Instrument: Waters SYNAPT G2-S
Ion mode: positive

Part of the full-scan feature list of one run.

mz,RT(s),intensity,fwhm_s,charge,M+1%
1100.370,793,5.3e3,7,-,-
1100.839,793,3.5e3,6,-,-
985.699,794,7.6e3,7,-,-
1176.958,795,1.6e3,9,-,-
144.992,796,1.4e3,25,-,-
190.944,798,1.4e3,35,-,-
247.893,798,6.1e2,12,-,-
104.009,799,9.3e2,44,-,-
160.965,800,7.8e2,21,-,-
262.857,800,5.8e2,10,-,-
146.031,800,4.4e2,5,-,-
246.937,800,3.9e2,7,-,-
159.957,802,1.7e3,29,-,-
126.972,802,6.4e2,22,-,-
233.904,803,6.4e2,27,-,-
137.988,804,2.8e3,32,-,-
209.940,804,4.3e2,6,-,-
201.888,805,5.2e2,13,-,-
117.935,805,4.8e2,21,-,-
114.972,805,4.3e2,20,-,-
142.966,806,5.7e2,21,-,-
143.040,808,5.8e2,27,-,-
195.912,809,9.3e2,32,-,-
247.931,810,7.1e2,25,-,-
130.966,810,5.1e2,17,-,-
219.898,811,3.7e2,17,-,-
165.036,812,5.3e2,5,-,-
112.956,812,5.2e2,21,-,-
237.936,812,4.1e2,25,-,-
181.985,812,4.1e2,6,-,-
123.015,813,3.7e2,8,-,-
248.938,814,4.6e2,15,-,-
116.951,817,5.1e2,26,-,-
138.964,824,1.1e3,30,-,-
218.941,829,3.7e2,9,-,-
264.983,849,5.8e2,25,-,-
216.941,849,4.0e2,34,-,-
226.926,850,3.8e2,14,-,-
144.102,856,3.9e2,17,-,-
250.956,861,8.0e2,22,-,-
268.911,867,4.1e2,9,-,-
247.930,871,3.8e2,19,-,-
